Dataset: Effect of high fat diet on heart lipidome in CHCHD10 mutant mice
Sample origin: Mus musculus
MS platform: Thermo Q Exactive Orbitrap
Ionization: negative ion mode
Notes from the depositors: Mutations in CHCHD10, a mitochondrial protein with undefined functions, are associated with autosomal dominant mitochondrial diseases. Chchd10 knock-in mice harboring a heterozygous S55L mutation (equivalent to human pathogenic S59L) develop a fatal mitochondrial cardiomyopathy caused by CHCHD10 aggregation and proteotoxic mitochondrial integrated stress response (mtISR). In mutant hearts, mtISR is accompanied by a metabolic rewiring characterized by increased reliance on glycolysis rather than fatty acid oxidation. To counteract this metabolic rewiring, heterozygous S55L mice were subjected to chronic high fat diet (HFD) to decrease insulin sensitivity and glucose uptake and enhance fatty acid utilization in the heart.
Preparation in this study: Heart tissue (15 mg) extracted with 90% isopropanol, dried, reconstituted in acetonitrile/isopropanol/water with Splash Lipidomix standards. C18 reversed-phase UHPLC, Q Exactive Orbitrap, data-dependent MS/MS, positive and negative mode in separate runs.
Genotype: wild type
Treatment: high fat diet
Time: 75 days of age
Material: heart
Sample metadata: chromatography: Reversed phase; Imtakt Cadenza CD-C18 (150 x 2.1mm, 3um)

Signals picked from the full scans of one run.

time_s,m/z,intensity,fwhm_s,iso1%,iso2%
1301,1068.758,4.7e4,10,83,-
1301,812.585,4.6e4,7,64,-
1301,960.644,4.5e4,12,-,-
1301,903.720,3.6e4,8,-,-
1303,1063.657,1.4e5,12,51,25
1303,1080.644,1.1e5,12,49,-
1303,860.627,5.1e4,8,-,-
1303,1125.865,4.3e4,10,77,-
1303,1057.637,4.2e4,11,89,-
1303,1070.615,3.6e4,12,53,-
1303,1072.759,3.4e4,6,77,-
1304,758.605,3.9e5,17,45,15
1304,782.608,3.2e5,18,44,-
1304,961.660,2.9e5,13,51,17
1304,1012.658,2.7e5,12,56,23
1304,934.641,1.8e5,12,-,-
1304,1000.773,1.1e5,11,-,-
1304,1046.635,8.5e4,13,74,-
1304,986.643,6.5e4,12,91,52
1304,1019.618,6.2e4,13,43,51
1304,1097.635,5.7e4,12,-,-
1304,757.632,4.8e4,7,-,-
1304,1139.878,4.4e4,11,67,-
1304,826.596,4.3e4,10,44,-
1304,1148.634,4.0e4,11,-,-
1304,843.590,3.5e4,11,-,-
1305,914.689,1.9e5,10,58,17
1305,1463.962,8.0e4,18,94,-
1305,1002.629,7.3e4,13,65,109
1305,1052.771,6.4e4,13,85,-
1305,807.426,4.8e4,7,-,-
1305,299.919,3.9e4,90,-,-
1306,740.644,4.2e4,8,49,-
1307,872.686,2.0e5,10,55,-
1307,890.677,4.5e4,7,-,-
1307,940.671,3.3e4,6,-,-
1309,727.623,3.1e5,8,52,13
1309,710.633,3.1e5,10,50,12
1309,1057.750,1.5e5,10,56,-
1309,700.603,9.9e4,10,-,-
1310,1339.874,3.5e4,10,102,46
1310,778.622,3.4e4,10,-,-
1311,657.581,1.1e5,9,-,-
1311,784.625,7.6e4,16,51,-
1312,701.607,4.1e5,11,45,10
1312,850.635,2.2e5,7,48,11
1312,800.620,2.2e5,10,43,17
1312,765.627,2.0e5,12,48,-
1314,684.617,3.9e5,12,42,12
1314,791.643,2.3e5,13,48,15
1314,674.588,1.2e5,12,40,36
1314,771.641,1.1e5,11,52,17
1314,721.613,4.8e4,11,62,-
1315,720.578,8.0e4,10,44,-
1315,704.623,7.1e4,11,45,-
1315,606.583,4.7e4,7,38,-
1315,1083.766,4.0e4,12,105,-
1315,979.786,3.8e4,13,59,-
1315,731.617,3.6e4,19,-,-
1315,752.607,3.5e4,19,-,-
1318,668.577,4.9e5,10,-,-
1318,873.680,3.8e5,7,57,14
1318,862.712,2.2e5,9,27,-
1318,924.678,1.4e5,7,51,16
1318,746.594,7.3e4,7,63,-
1318,632.598,4.8e4,9,-,-
1320,846.659,2.1e5,9,52,57
1320,826.636,8.0e4,9,50,-
1320,717.715,5.5e4,12,51,-
1320,879.701,5.2e4,10,26,-
1320,496.103,5.0e4,37,-,-
1320,977.766,4.5e4,22,80,-
1320,1149.798,3.9e4,13,-,-
1321,873.710,4.5e5,10,48,14
1321,627.562,2.2e5,10,38,32
1321,890.700,1.1e5,11,56,-
1321,705.578,6.5e4,7,52,-
1321,941.701,6.2e4,11,67,-
1321,863.681,4.0e4,9,-,-
1321,958.689,3.9e4,9,49,-
1322,630.563,5.3e4,11,30,-
1323,640.590,1.2e5,10,44,-
1323,255.823,3.6e4,35,-,-
1323,1365.891,3.6e4,17,73,-
1324,1077.737,9.9e4,8,61,22
1324,754.658,6.3e4,11,52,-
1324,1123.782,4.8e4,12,69,-
1326,494.107,1.1e5,35,26,-
1326,1094.728,1.0e5,10,70,29
1326,983.735,8.2e4,10,70,-
1326,848.681,7.6e4,10,-,-
1327,797.385,1.4e5,6,-,-
1327,744.629,3.7e4,12,-,-
1327,808.406,3.4e4,5,-,-
1328,634.883,2.8e5,13,40,27
1328,602.893,1.6e5,14,47,31
1328,492.110,1.1e5,34,-,-
1328,1028.771,1.1e5,10,71,-
1328,782.390,1.0e5,7,43,106
1328,1054.787,9.8e4,8,74,30
1328,379.157,7.2e4,89,-,-
1328,1391.903,7.1e4,14,81,-
1328,600.897,5.9e4,16,-,-
1328,950.733,5.9e4,12,73,-
1328,1059.765,5.1e4,20,75,-
1328,741.638,4.2e4,8,-,-
1328,570.902,4.2e4,27,-,-
1328,756.374,3.9e4,7,-,-
1328,724.648,3.9e4,10,48,-
1328,758.371,3.8e4,6,-,-
1328,269.044,3.3e4,86,-,-
1329,1035.765,3.8e5,10,78,28
1329,774.546,2.0e5,5,-,-
1329,791.543,1.8e5,11,-,-
1329,792.555,1.6e5,7,42,25
1329,771.481,1.3e5,9,51,63
1329,746.515,1.2e5,6,58,-
1329,633.886,1.2e5,13,-,-
1329,632.887,1.1e5,13,-,-
1329,750.545,1.1e5,5,38,-
1329,830.594,1.0e5,54,-,-
1329,807.458,9.5e4,7,36,89
1329,802.576,9.1e4,5,-,-
1329,424.178,6.5e4,37,31,-
1329,772.529,6.3e4,5,47,-
1329,846.681,6.3e4,8,-,-
1329,748.527,5.6e4,4,-,-
1329,407.188,4.8e4,90,-,-
1329,298.157,4.7e4,78,-,-
1329,976.749,4.6e4,12,-,-
1329,726.545,4.4e4,4,-,-
1329,768.547,4.4e4,8,-,-
1329,1103.753,4.2e4,10,65,-
1329,497.168,4.1e4,103,-,-
1329,257.820,3.6e4,36,-,-
1330,396.147,9.2e4,37,23,-
1330,410.163,8.9e4,39,22,-
1330,688.603,8.2e4,8,50,-
1330,601.897,6.8e4,14,-,-
1330,972.807,5.4e4,5,42,-
1330,958.791,4.6e4,8,49,-
1330,1120.743,4.3e4,10,68,-
1330,746.635,3.8e4,14,-,-
1330,833.703,3.6e4,7,77,-
1332,715.621,2.2e5,9,44,12
1332,646.612,1.2e5,11,50,-
1332,1515.929,7.5e4,9,81,-
1332,1389.885,5.4e4,9,80,-
1332,1461.945,4.0e4,14,116,102
1333,1493.950,3.8e5,9,94,-
1333,698.632,2.5e5,9,46,13
1333,784.624,2.0e5,8,47,-
1333,890.687,1.8e5,9,64,20
1333,916.703,1.3e5,9,61,20
1333,781.441,9.7e4,8,43,107
1333,728.644,6.9e4,11,-,-
1333,907.678,4.7e4,8,69,-
1333,933.694,3.7e4,7,-,-
1334,1367.904,2.7e5,9,85,41
1334,620.597,2.4e5,9,51,10
1334,758.608,1.6e5,8,52,89
1334,946.792,9.4e4,7,61,-
1334,745.633,9.3e4,14,-,-
1334,807.684,8.2e4,8,54,-
1334,765.522,7.4e4,9,-,-
1334,1417.916,7.3e4,13,76,-
1334,932.777,7.3e4,8,64,-
1334,393.172,7.0e4,89,-,-
1334,248.922,5.8e4,47,-,-
1334,834.641,4.4e4,9,-,-
1334,382.131,3.7e4,35,-,-
1335,1565.960,3.4e5,28,73,37
1335,734.593,3.0e5,8,44,10
1335,780.583,1.5e5,8,49,21
1335,745.464,1.3e5,8,64,74
1335,624.594,1.1e5,8,38,-
1335,833.511,4.0e4,8,-,-
1335,755.494,3.3e4,6,58,-
1336,887.724,2.2e5,10,62,21
1336,1004.771,9.9e4,7,63,-
1336,1030.785,7.0e4,15,63,-
1336,904.713,6.2e4,7,-,-
1336,748.404,4.4e4,7,-,-
1338,786.635,7.5e4,14,52,-
1338,650.611,7.2e4,10,41,-
1338,377.273,6.5e4,84,-,-
1340,1393.919,3.6e5,11,86,-
1340,1415.901,6.3e4,8,82,-
1340,1441.916,5.4e4,11,88,-
1340,1569.978,4.7e4,8,78,44
1341,1552.910,1.2e5,5,83,58
1341,1541.950,6.8e4,8,119,-
1342,1419.934,3.6e5,14,93,-
1342,1530.927,1.4e5,5,92,43
1342,1491.929,9.5e4,7,77,-
1342,1536.921,6.9e4,8,-,-
1342,1483.904,5.0e4,5,89,-
1342,835.456,4.0e4,5,-,-
1342,948.717,3.8e4,8,-,-
1342,755.654,3.7e4,8,-,-
1342,980.772,3.3e4,10,-,-
1344,327.181,4.0e4,54,-,-
1345,828.650,1.6e5,8,51,16
1345,985.748,1.6e5,8,68,-
1345,793.657,1.2e5,9,50,25
1345,738.663,8.0e4,9,40,-
1345,789.771,5.0e4,14,58,-
1346,1012.770,1.7e5,13,54,-
1346,1533.923,1.4e5,11,94,76
1346,1585.934,1.4e5,8,87,45
1346,265.148,1.2e5,42,-,-
1346,1028.770,7.2e4,9,85,-
1346,726.560,7.1e4,11,54,-
1346,723.626,6.9e4,9,-,-
1346,1579.912,6.2e4,7,-,-
1346,1367.981,4.6e4,11,-,-
1346,1594.882,4.0e4,7,105,-
1346,487.020,3.5e4,18,-,-
1347,706.636,2.9e5,12,53,15
1347,747.480,2.0e5,11,102,-
1347,1580.938,1.9e5,9,68,40
1347,669.624,1.9e5,7,21,-
1347,374.245,9.7e4,9,-,-
1347,373.995,8.4e4,8,44,-
1347,632.938,6.6e4,24,-,-
1347,1146.301,4.7e4,6,-,-
1347,313.165,4.1e4,79,-,-
1347,1591.886,3.5e4,7,-,-
1347,794.623,3.4e4,5,-,-
1348,729.637,1.6e5,7,56,-
1348,340.204,1.1e5,88,-,-
1348,1151.813,8.4e4,8,88,41
1348,702.618,4.3e4,7,-,-
1348,1054.787,3.7e4,6,-,-
1349,670.592,4.4e5,6,46,34
1349,1433.949,2.1e5,15,99,44
1349,1037.780,1.9e5,9,64,27
1349,763.604,1.4e5,8,-,-
1349,760.764,7.9e4,10,-,-
1349,817.651,5.2e4,6,-,-
1349,818.655,4.5e4,5,-,-
1349,451.292,4.1e4,27,-,-
1349,989.777,4.0e4,5,-,-
1349,1014.784,3.9e4,13,-,-
1349,454.290,3.5e4,11,-,-
1351,1011.765,2.5e5,12,-,-
1351,634.612,1.5e5,8,54,-
1351,326.188,1.4e5,107,-,-
1351,1369.919,1.1e5,7,65,46
1351,748.607,7.8e4,6,-,-
1351,1417.914,7.6e4,5,-,-
1351,946.790,6.7e4,7,-,-
1351,960.806,6.6e4,7,-,-
1351,227.003,3.7e4,16,-,-
1352,1443.931,3.0e5,5,96,-
1352,1057.805,7.9e4,5,-,-
1352,407.282,6.6e4,15,-,-
1352,664.625,5.7e4,6,-,-
1352,1537.929,5.3e4,13,-,-
1352,582.530,4.8e4,9,-,-
1352,1166.992,4.4e4,7,-,-
1352,423.327,4.0e4,5,-,-
1353,695.995,1.9e5,18,-,-
1353,759.760,1.4e5,19,-,-
1353,474.286,7.7e4,29,-,-
1354,779.599,4.6e5,8,60,19
1354,735.478,1.0e5,9,-,-
1354,875.844,1.0e5,6,-,-
1354,710.972,4.4e4,7,-,-
1355,1448.259,3.1e5,10,-,-
1355,1485.909,1.9e5,15,105,73
1355,362.119,1.7e5,10,-,-
1355,1450.266,1.6e5,8,-,-
1355,735.981,1.6e5,8,-,-
1355,581.526,1.5e5,27,-,-
1355,638.572,1.4e5,6,-,-
1355,1475.421,1.3e5,6,-,-
1355,1546.879,1.2e5,14,-,-
1356,1449.818,4.6e5,10,175,-
1356,1165.987,2.6e5,17,-,-
1356,1449.727,2.3e5,8,124,-
1356,361.873,1.6e5,8,-,-
1356,361.742,5.7e4,7,-,-
1358,1419.918,1.5e5,9,-,-
1358,1350.845,1.2e5,13,-,-
1359,1432.938,2.1e5,9,-,-
1359,695.466,1.1e5,7,-,-
1359,749.491,1.0e5,9,-,-
1359,850.474,8.8e4,8,-,-
1360,748.486,1.8e5,9,88,-
1360,1118.197,1.2e5,5,-,-
1360,1390.880,1.1e5,6,-,-
1361,1449.430,1.7e5,9,100,-
1362,648.628,1.7e5,7,58,-
1362,682.636,1.5e5,7,47,-
1363,678.641,1.4e5,10,54,-
1363,726.661,1.0e5,6,-,-
1363,720.652,7.0e4,9,-,-
1363,368.498,6.2e4,7,-,-
1363,368.749,6.0e4,7,-,-
1364,684.606,2.1e5,8,56,-
1364,481.332,1.1e5,20,-,-
1364,1266.987,1.1e5,177,-,-
1364,1547.987,8.8e4,14,-,-
1364,1532.934,7.6e4,15,75,-
1364,1040.800,6.9e4,7,-,-
1366,1461.980,3.5e5,10,79,-
1366,652.625,2.2e5,8,47,-
1366,689.005,1.3e5,72,-,-
1366,1550.004,1.1e5,13,77,-
1366,831.817,9.0e4,9,64,-
1366,707.049,5.6e4,6,-,-
1366,271.228,3.5e4,8,-,-
1367,1013.778,1.6e5,7,71,22
1367,857.473,1.1e5,5,-,-
1367,407.282,9.3e4,35,-,-
1367,1545.971,5.1e4,5,-,-
1367,853.440,4.6e4,8,-,-
1368,294.179,1.0e5,64,-,-
1369,221.155,1.0e5,128,-,-
1369,775.556,7.8e4,7,-,-
1369,1039.792,6.8e4,12,-,-
1369,365.727,5.0e4,7,-,-
1370,362.749,2.2e5,10,-,-
1370,1449.736,2.0e5,8,-,-
1370,1451.834,1.8e5,8,144,-
1370,1488.930,1.1e5,10,66,-
1370,363.001,7.8e4,21,-,-
1371,737.494,4.9e5,7,71,-
1371,1455.972,4.5e5,9,93,-
1371,1566.966,1.2e5,65,-,-
1371,453.287,1.2e5,41,-,-
1371,1477.808,1.1e5,13,-,-
1371,369.001,1.0e5,12,-,-
1371,369.252,8.5e4,10,-,-
1371,362.623,5.6e4,7,-,-
1371,505.332,5.1e4,14,-,-
1373,1481.979,2.7e5,10,94,-
1373,801.807,1.9e5,11,72,26
1373,473.282,1.9e5,24,-,-
1373,459.327,8.8e4,47,38,-
1373,917.891,8.1e4,8,-,-
1373,696.992,7.6e4,64,-,-
1373,1449.572,7.6e4,6,-,-
1373,1166.991,6.6e4,12,-,-
1373,582.530,5.7e4,14,-,-
1373,1548.894,5.6e4,18,125,-
1374,1476.149,1.3e5,14,-,-
1374,1478.156,7.6e4,7,-,-
1374,299.259,7.4e4,76,-,-
1374,1412.968,6.7e4,9,-,-
1375,708.651,3.4e5,9,51,18
1375,697.655,1.7e5,7,-,-
1375,740.677,1.0e5,8,44,-
1375,309.171,7.2e4,139,-,-
1375,713.642,4.6e4,5,-,-
1375,250.144,4.4e4,13,-,-
1375,313.238,4.0e4,18,-,-
1376,1438.986,2.7e5,11,-,-
1376,833.472,2.3e5,22,45,-
1376,236.106,1.4e5,125,-,-
1376,859.490,7.0e4,9,69,-
1376,738.663,4.7e4,7,-,-
1376,603.892,4.1e4,17,-,-
1376,725.642,4.0e4,6,-,-
1377,694.995,4.7e5,304,-,-
1377,666.641,5.8e4,8,-,-
1377,1552.020,4.7e4,11,-,-
1377,451.291,4.5e4,11,-,-
1377,610.561,4.0e4,7,-,-
1377,523.331,4.0e4,36,-,-
1377,1549.901,3.8e4,7,-,-
1377,918.895,3.7e4,8,-,-
1377,807.672,3.4e4,13,-,-
1378,1528.019,4.7e5,18,58,-
1378,690.005,1.9e5,114,-,-
1378,1431.972,1.7e5,13,105,-
1378,1449.157,7.2e4,15,-,-
1378,873.865,6.9e4,12,-,-
1378,1491.020,6.3e4,8,-,-
1378,297.244,5.7e4,114,-,-
1378,1534.948,4.9e4,6,126,109
1378,362.875,4.8e4,5,-,-
1378,601.895,4.3e4,16,-,-
1378,815.824,4.2e4,6,-,-
1378,367.264,4.2e4,30,-,-
1378,311.223,3.7e4,56,-,-
1378,1551.911,3.4e4,6,-,-
1378,227.003,3.4e4,7,-,-
1378,423.007,3.3e4,12,-,-
1380,1433.987,3.5e5,15,94,-
1380,1367.979,3.6e4,13,-,-
1380,487.020,3.5e4,9,-,-
1381,1198.878,2.8e5,9,74,36
1381,363.253,6.0e4,12,-,-
1381,1373.948,5.7e4,11,-,-
1381,1452.755,4.7e4,8,103,-
1381,1491.949,4.3e4,5,-,-
1381,277.145,3.4e4,46,-,-
1382,1224.894,1.5e5,8,66,37
